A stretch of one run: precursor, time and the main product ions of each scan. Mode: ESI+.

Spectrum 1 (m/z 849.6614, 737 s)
m/e	relative abundance
122.070	18
133.089	19
176.142	19
184.078	42
210.980	18
215.033	18
219.175	23
307.319	19
323.154	17
442.116	21
480.742	17
489.253	19
510.742	19
517.236	26
519.286	45
531.210	17
572.152	17
661.640	21
685.025	22
708.870	18
796.498	23
849.659	999

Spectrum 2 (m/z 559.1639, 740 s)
m/e	relative abundance
223.075	47
225.073	65
358.083	44
498.300	58
557.471	999
559.165	212

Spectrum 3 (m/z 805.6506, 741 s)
m/e	relative abundance
102.071	37
110.068	33
170.208	35
178.948	32
184.086	67
222.951	42
229.095	37
240.116	34
242.967	36
281.018	33
281.065	32
319.288	37
335.184	39
355.282	33
380.263	33
447.324	33
475.318	63
511.253	33
512.254	34
555.123	36
679.167	32
805.650	999

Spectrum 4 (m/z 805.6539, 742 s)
m/e	relative abundance
101.064	28
123.125	34
124.091	35
169.204	47
186.961	28
213.006	29
225.088	31
287.000	28
331.343	37
335.274	32
377.279	32
404.055	32
419.263	28
475.317	37
475.379	29
482.693	31
493.968	30
509.324	28
527.344	29
696.002	29
764.368	28
805.653	999

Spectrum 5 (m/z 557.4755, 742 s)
m/e	relative abundance
119.091	35
126.002	34
133.095	38
223.077	100
224.078	46
224.781	35
225.058	74
225.078	51
226.057	33
230.974	52
250.195	36
260.996	37
281.072	45
285.025	47
299.081	57
354.932	34
355.088	96
357.091	76
358.092	45
437.858	38
509.247	39
557.474	999

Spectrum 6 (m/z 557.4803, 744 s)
m/e	relative abundance
113.009	87
124.981	47
133.095	51
169.037	47
172.143	54
173.026	54
175.016	48
209.026	47
225.084	48
230.949	57
246.963	47
248.919	51
272.938	61
284.978	57
285.032	100
299.089	113
300.083	73
316.889	60
352.942	54
355.092	63
468.263	56
557.479	999

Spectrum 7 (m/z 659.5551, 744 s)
m/e	relative abundance
102.075	47
177.073	38
177.134	40
178.125	68
188.114	44
211.147	35
258.858	38
262.111	46
272.940	41
318.203	37
320.882	37
321.262	129
322.271	37
373.788	36
378.956	47
442.922	41
455.727	38
489.352	41
493.306	37
503.125	36
520.742	39
659.554	999

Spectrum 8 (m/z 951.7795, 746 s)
m/e	relative abundance
111.127	77
113.145	81
124.934	76
169.040	64
177.131	67
306.922	62
310.968	71
374.269	69
402.984	62
433.701	68
455.669	77
495.300	68
497.305	94
501.308	69
528.830	62
620.231	73
630.197	64
809.525	70
893.993	82
914.249	65
949.627	73
951.777	999

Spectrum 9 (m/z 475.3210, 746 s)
m/e	relative abundance
134.995	56
155.159	69
177.022	58
191.023	54
209.036	83
215.218	55
246.959	68
251.069	195
281.072	67
284.999	54
291.091	56
323.251	55
341.333	491
342.337	58
359.319	62
363.205	156
381.333	114
419.270	67
433.345	66
443.289	93
457.304	69
475.319	999

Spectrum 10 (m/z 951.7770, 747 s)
m/e	relative abundance
125.150	79
161.143	88
166.106	92
184.973	82
198.993	88
341.329	81
364.151	83
394.119	78
410.296	82
437.343	76
480.586	95
497.308	209
512.335	95
518.360	92
532.884	97
694.779	76
696.850	78
783.000	83
794.792	76
916.776	78
947.624	81
951.777	999

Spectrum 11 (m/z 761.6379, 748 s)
m/e	relative abundance
119.100	46
133.097	47
184.086	129
188.113	46
249.072	53
259.282	47
260.993	44
282.299	45
294.922	46
315.315	47
360.351	41
381.071	62
402.960	41
426.912	47
439.923	42
451.861	41
509.934	44
597.127	43
652.014	41
696.297	44
732.805	45
761.638	999

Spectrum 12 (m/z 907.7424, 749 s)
m/e	relative abundance
134.996	46
161.069	38
169.039	145
184.092	33
187.048	36
198.992	35
215.180	35
257.924	33
277.073	34
341.327	134
435.323	69
436.325	63
457.317	40
471.460	38
475.319	91
504.798	45
549.469	33
557.452	47
755.662	33
904.231	34
904.673	38
907.746	999

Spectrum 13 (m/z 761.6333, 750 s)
m/e	relative abundance
124.096	35
141.123	34
165.104	33
184.088	118
185.033	33
225.010	36
255.965	33
284.839	31
284.979	32
315.218	36
333.710	31
362.011	33
423.237	30
481.309	30
486.377	30
520.960	36
558.148	37
600.484	32
653.756	36
663.065	32
758.660	36
761.633	999

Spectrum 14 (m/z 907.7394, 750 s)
m/e	relative abundance
95.093	50
111.149	58
159.084	41
169.039	126
169.210	44
170.037	42
187.049	45
234.169	41
322.116	39
323.237	47
337.026	41
341.329	189
342.336	64
342.401	40
374.261	44
435.322	88
475.308	126
485.225	43
490.991	40
801.304	40
906.192	44
907.739	999

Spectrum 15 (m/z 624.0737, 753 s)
m/e	relative abundance
478.018	64
540.039	140
622.068	999

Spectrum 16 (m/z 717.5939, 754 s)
m/e	relative abundance
144.088	85
169.038	90
184.083	305
184.900	85
199.136	85
227.140	77
247.262	114
252.285	219
264.285	908
265.289	347
272.276	187
282.295	280
506.522	88
507.521	102
518.519	191
520.539	83
536.539	133
537.546	115
538.549	126
557.569	79
699.600	80
717.594	999

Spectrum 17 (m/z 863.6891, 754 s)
m/e	relative abundance
134.985	54
159.115	59
169.037	56
174.132	52
184.086	60
264.280	165
265.281	89
333.099	54
342.327	53
354.167	55
395.172	52
407.814	54
437.399	65
475.296	69
520.537	139
522.557	80
540.564	64
541.612	58
548.130	53
610.919	55
697.126	54
863.691	999

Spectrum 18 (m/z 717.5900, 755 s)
m/e	relative abundance
184.083	93
247.254	96
252.282	316
253.286	100
254.287	101
264.281	881
265.282	147
272.271	78
273.276	87
282.298	94
283.297	105
481.301	65
506.520	98
518.521	202
519.523	97
520.538	168
536.530	275
538.547	73
539.550	110
699.601	68
700.599	66
717.587	999

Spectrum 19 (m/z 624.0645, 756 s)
m/e	relative abundance
478.014	63
540.032	116
558.042	43
622.061	999

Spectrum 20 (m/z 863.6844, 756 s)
m/e	relative abundance
133.092	33
157.060	36
161.051	39
176.981	39
208.008	34
213.107	39
246.095	48
284.307	37
359.042	34
407.371	36
411.405	35
461.321	34
472.826	34
491.458	34
495.282	49
497.281	34
502.822	37
523.568	38
540.564	52
605.582	39
781.508	33
863.685	999

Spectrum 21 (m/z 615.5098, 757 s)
m/e	relative abundance
91.063	48
110.059	42
113.008	55
149.100	42
167.075	47
185.009	46
221.955	48
225.054	54
236.933	55
281.062	47
286.016	51
299.284	45
332.750	42
349.241	53
349.286	45
414.236	83
508.113	42
512.627	48
525.105	48
550.177	42
596.465	44
615.512	999

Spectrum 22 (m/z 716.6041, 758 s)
m/e	relative abundance
252.281	256
253.283	54
264.281	999
265.284	226
266.297	51
272.272	74
282.293	150
283.295	68
506.520	155
507.522	42
518.517	230
519.520	105
520.528	52
536.527	126
537.531	53
698.592	71

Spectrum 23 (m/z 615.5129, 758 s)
m/e	relative abundance
108.954	67
149.054	88
178.027	63
179.156	77
220.982	64
225.064	102
281.064	244
282.060	144
283.055	106
286.049	64
299.079	132
300.074	188
301.072	76
344.993	79
355.090	98
360.056	72
578.566	70
587.518	68
610.013	72
612.456	77
612.968	73
615.511	999

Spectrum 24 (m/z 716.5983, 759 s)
m/e	relative abundance
247.252	57
252.280	335
253.281	101
264.280	999
265.283	229
266.291	41
272.269	90
282.291	142
506.516	103
507.522	45
518.516	267
519.521	120
520.531	79
536.526	180
537.531	54
698.586	63

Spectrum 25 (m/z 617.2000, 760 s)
m/e	relative abundance
127.048	59
184.900	67
227.050	77
247.096	62
272.958	62
283.059	69
284.059	74
297.090	66
299.077	105
300.076	70
301.074	75
343.237	53
344.250	57
447.291	55
481.286	54
493.322	60
540.029	90
558.046	111
615.505	999
615.602	75
615.651	53
617.201	946

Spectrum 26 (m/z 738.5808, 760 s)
m/e	relative abundance
125.004	52
133.092	48
144.083	53
148.045	45
161.048	50
171.968	40
175.916	42
184.082	120
225.047	42
273.280	40
306.008	46
315.300	43
408.027	42
413.147	46
484.343	93
497.281	42
512.332	54
557.951	45
576.523	48
597.196	43
736.553	62
738.581	999

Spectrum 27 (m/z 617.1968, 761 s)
m/e	relative abundance
150.045	62
157.031	66
262.868	65
270.013	73
274.933	87
287.957	66
297.098	75
300.075	85
328.925	67
336.961	64
339.267	117
353.968	72
393.984	75
415.981	84
416.966	75
456.006	66
476.015	69
478.004	149
540.027	124
558.045	100
615.504	691
617.196	999

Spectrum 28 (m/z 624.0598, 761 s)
m/e	relative abundance
478.008	57
540.027	128
558.038	44
622.055	999

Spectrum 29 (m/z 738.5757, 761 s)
m/e	relative abundance
72.991	58
145.063	64
184.079	87
203.064	90
280.170	62
282.828	56
292.184	58
348.826	57
349.257	59
351.269	53
374.797	53
390.813	65
404.835	58
469.917	69
483.208	54
495.262	55
527.065	68
566.645	61
603.182	56
656.963	57
736.393	54
738.578	999

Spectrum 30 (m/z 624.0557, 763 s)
m/e	relative abundance
393.985	52
478.007	54
540.026	135
622.053	999

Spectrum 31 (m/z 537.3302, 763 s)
m/e	relative abundance
130.903	89
131.010	90
186.937	175
193.041	102
195.196	95
195.935	93
196.937	104
210.941	116
212.927	139
232.950	92
242.933	136
264.281	101
265.031	107
314.165	95
357.003	120
382.762	108
431.112	98
481.289	92
497.292	205
498.293	95
499.429	99
537.329	999

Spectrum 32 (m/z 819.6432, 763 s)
m/e	relative abundance
87.048	76
126.025	63
184.077	86
216.077	76
225.048	106
247.175	72
297.323	63
326.197	62
341.307	60
350.892	79
351.067	74
365.066	80
463.328	61
516.484	71
528.155	62
545.518	61
617.525	62
632.607	82
633.593	76
634.604	94
643.372	63
819.645	999

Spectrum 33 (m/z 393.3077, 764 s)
m/e	relative abundance
49.042	54
109.095	52
116.988	42
121.032	56
133.981	43
135.122	46
149.028	999
150.032	115
153.024	42
156.985	84
159.002	98
171.002	72
173.012	67
184.993	84
185.014	59
199.005	50
199.030	112
203.030	44
213.086	42
218.038	44
313.173	51
349.203	43

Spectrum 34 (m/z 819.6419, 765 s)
m/e	relative abundance
168.067	67
168.109	67
181.149	64
184.079	81
197.135	59
209.112	54
212.929	54
234.916	60
265.155	88
279.765	56
317.161	55
353.307	58
393.872	55
511.249	70
518.335	55
549.258	86
609.005	62
631.589	63
632.585	76
633.595	57
634.597	77
819.639	999

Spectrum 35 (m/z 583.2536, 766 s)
m/e	relative abundance
132.100	50
158.970	42
166.093	44
167.060	42
169.202	47
187.154	55
193.196	53
243.132	42
254.954	52
257.905	45
268.977	44
307.837	42
325.016	42
341.313	43
397.378	49
416.709	47
451.939	42
490.533	42
538.029	45
558.030	50
566.243	49
583.251	999

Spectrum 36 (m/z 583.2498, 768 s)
m/e	relative abundance
169.034	102
186.933	144
190.909	105
210.933	104
217.053	97
223.068	112
230.954	99
254.800	120
282.962	104
287.983	97
301.140	102
325.294	105
357.180	95
357.815	97
397.378	119
397.862	105
413.386	100
421.831	97
461.674	112
558.022	187
581.195	156
583.249	999

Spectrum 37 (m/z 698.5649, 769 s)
m/e	relative abundance
133.085	83
156.962	82
184.077	304
194.090	89
238.051	91
252.273	143
256.006	108
264.271	999
265.277	222
272.267	82
287.011	105
287.982	102
348.724	81
365.989	85
395.299	82
439.909	83
497.270	147
501.579	82
518.491	93
575.866	98
622.051	132
682.577	125

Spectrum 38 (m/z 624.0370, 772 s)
m/e	relative abundance
477.989	59
540.008	135
558.019	51
622.031	999

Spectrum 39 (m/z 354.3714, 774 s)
m/e	relative abundance
102.094	93
103.031	90
105.113	126
112.051	94
125.001	173
133.078	94
155.011	87
167.035	82
184.071	563
196.152	93
213.165	83
215.143	82
237.143	112
245.091	85
264.261	102
269.015	93
284.295	242
308.292	87
346.838	82
352.221	85
352.354	88
354.372	999

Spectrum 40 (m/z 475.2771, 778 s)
m/e	relative abundance
68.043	108
113.000	124
134.980	315
158.963	93
184.891	112
190.004	103
195.924	95
209.020	155
251.046	274
260.990	121
291.113	184
307.103	249
308.125	95
315.199	99
318.237	101
341.303	613
342.306	96
347.172	212
361.187	145
363.172	145
381.287	152
475.274	999

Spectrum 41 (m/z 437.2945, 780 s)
m/e	relative abundance
94.987	42
107.090	83
112.998	999
115.000	68
136.997	61
169.023	821
170.031	59
181.059	61
264.826	40
266.279	62
300.366	45
372.195	42
435.326	40

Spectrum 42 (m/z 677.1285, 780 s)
m/e	relative abundance
181.989	17
184.964	16
191.171	17
223.061	19
256.822	17
311.010	17
326.873	18
344.034	25
415.023	16
417.028	22
449.225	24
465.450	18
475.280	29
489.845	17
490.048	17
506.026	17
527.616	21
583.948	16
599.951	19
648.877	17
675.489	21
677.130	999

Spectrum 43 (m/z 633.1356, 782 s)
m/e	relative abundance
223.058	111
225.052	75
227.035	57
267.990	29
283.040	41
285.005	63
286.003	50
286.999	44
299.055	46
301.050	59
303.045	30
342.009	28
343.009	31
355.060	66
356.066	149
357.060	200
358.061	111
361.018	62
362.018	36
373.095	35
431.071	31
633.136	999

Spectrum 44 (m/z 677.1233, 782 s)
m/e	relative abundance
153.963	60
184.068	64
215.183	49
223.076	57
252.839	70
263.868	50
278.044	56
298.860	62
304.141	52
312.833	52
322.823	50
326.868	53
337.061	84
342.018	49
344.895	66
417.022	72
565.051	91
586.974	50
634.412	57
675.199	83
675.491	59
677.124	999

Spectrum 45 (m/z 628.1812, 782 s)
m/e	relative abundance
149.041	90
207.027	84
223.058	541
225.038	206
226.041	76
266.994	173
267.989	77
281.045	278
285.003	261
286.003	91
287.000	89
299.054	352
300.054	110
341.011	115
355.060	999
356.062	418
357.060	163
359.019	262
360.019	91
361.018	72
371.092	177
429.080	86

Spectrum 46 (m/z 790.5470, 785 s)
m/e	relative abundance
95.084	64
107.088	86
133.082	63
135.116	117
184.072	113
247.239	102
265.243	99
267.263	116
339.285	99
341.297	90
350.193	79
352.278	180
368.810	67
384.736	80
418.842	67
419.241	80
503.726	67
605.540	999
605.649	99
606.543	558
607.548	144
718.165	63

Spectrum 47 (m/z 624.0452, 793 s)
m/e	relative abundance
477.997	56
540.015	141
558.026	44
622.041	999

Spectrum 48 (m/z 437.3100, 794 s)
m/e	relative abundance
64.897	57
94.994	95
97.067	52
97.105	103
113.002	966
131.019	62
139.016	88
156.980	59
169.030	999
170.035	82
171.021	52
185.008	82
218.050	57
226.921	65
250.267	57
266.285	56
275.139	54
331.182	63
335.166	57
353.223	54
382.300	55
383.264	92

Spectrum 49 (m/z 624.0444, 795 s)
m/e	relative abundance
477.997	47
540.016	132
558.025	42
622.041	999

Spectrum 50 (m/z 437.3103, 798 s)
m/e	relative abundance
73.935	40
94.991	81
95.052	41
113.002	999
137.001	66
149.025	50
162.992	47
169.030	916
170.031	43
195.078	42
283.180	44
315.779	48

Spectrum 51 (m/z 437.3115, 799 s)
m/e	relative abundance
94.992	87
98.988	50
102.930	45
113.003	737
122.102	45
149.142	51
159.120	51
163.002	47
169.030	999
173.017	50
200.142	51
201.040	51
210.085	51
231.062	45
243.094	45
268.996	47
270.096	48
296.171	48
313.262	49
352.128	51
378.339	49
390.389	50

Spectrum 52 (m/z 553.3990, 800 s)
m/e	relative abundance
134.035	141
169.031	139
193.066	143
196.066	134
199.153	132
203.990	134
236.281	170
244.954	204
252.271	184
263.198	168
282.281	419
299.069	164
300.294	231
301.305	181
313.186	999
314.204	202
315.186	213
389.270	150
441.770	137
538.529	240
551.369	246
553.404	735

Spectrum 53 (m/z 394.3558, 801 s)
m/e	relative abundance
134.099	172
322.260	28
323.268	52
324.270	19
394.355	999

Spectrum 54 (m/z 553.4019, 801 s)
m/e	relative abundance
72.964	125
142.947	100
151.153	96
169.031	140
200.106	101
252.277	173
253.279	180
263.257	101
264.275	160
282.287	188
282.330	93
301.295	100
308.971	95
313.187	999
314.194	486
321.250	95
441.218	118
510.940	100
538.516	205
550.088	110
550.639	151
553.402	467

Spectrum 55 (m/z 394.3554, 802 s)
m/e	relative abundance
134.100	172
135.103	11
322.259	26
323.266	45
324.269	12
394.355	999

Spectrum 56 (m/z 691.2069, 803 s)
m/e	relative abundance
183.046	31
221.102	25
223.067	27
224.062	35
225.043	27
225.064	29
253.119	26
257.272	25
267.999	31
282.061	39
283.058	34
286.882	30
298.084	39
299.082	28
301.064	43
304.088	34
341.030	28
343.081	30
356.076	56
357.078	52
357.123	42
691.205	999

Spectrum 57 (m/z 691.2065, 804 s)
m/e	relative abundance
115.089	41
147.129	35
176.078	44
184.075	121
222.082	38
281.051	39
281.107	35
282.062	41
297.097	36
301.073	42
352.840	40
355.072	58
361.033	49
404.001	35
462.316	38
475.010	36
479.340	35
480.995	44
520.285	35
683.052	44
689.389	39
691.205	999

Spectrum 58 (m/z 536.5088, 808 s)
m/e	relative abundance
95.088	69
109.103	64
173.077	71
236.241	101
237.244	80
250.259	194
251.253	80
252.275	89
262.256	999
263.257	111
264.271	300
265.275	126
280.268	246
282.283	136
321.870	63
325.209	80
441.227	80
497.273	161
500.480	142
518.502	81
520.520	65
533.479	82

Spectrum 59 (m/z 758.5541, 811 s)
m/e	relative abundance
124.999	43
184.070	999
185.073	133
758.559	124

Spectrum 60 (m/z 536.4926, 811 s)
m/e	relative abundance
102.063	96
102.129	100
151.155	96
216.852	99
242.948	133
249.256	99
252.264	290
256.260	216
262.247	978
264.263	999
265.267	163
269.151	102
280.260	234
282.274	112
284.286	113
286.948	108
309.990	99
497.263	268
498.172	109
500.490	149
520.497	171
533.369	96

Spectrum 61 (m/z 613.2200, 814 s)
m/e	relative abundance
107.967	55
144.076	67
161.113	48
184.882	132
210.108	81
218.976	51
282.817	51
282.968	50
305.268	60
326.117	62
335.127	53
372.181	51
438.248	52
450.230	56
467.405	51
485.720	56
547.484	53
558.022	58
569.230	54
593.121	52
610.399	61
613.216	999

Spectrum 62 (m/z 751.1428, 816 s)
m/e	relative abundance
70.918	23
97.067	27
147.069	22
152.153	22
190.889	22
300.909	22
328.955	27
346.965	22
348.962	25
356.068	22
358.048	32
400.978	36
402.974	30
411.081	32
415.024	30
416.026	29
417.026	25
420.980	44
491.045	28
581.228	25
583.188	24
751.141	999

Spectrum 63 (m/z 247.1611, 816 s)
m/e	relative abundance
107.061	124
110.069	133
119.044	110
124.084	999
125.091	104
135.967	92
148.086	113
149.086	90
152.987	95
161.097	94
161.130	108
163.130	103
164.116	121
168.007	104
172.085	149
179.977	97
187.091	124
205.147	99
206.138	144
215.084	94
222.864	92
230.885	115

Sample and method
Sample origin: Homo sapiens
Instrument: maXis
Material: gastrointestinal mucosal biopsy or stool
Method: aqueous extract, maXis
Title: Human dataset
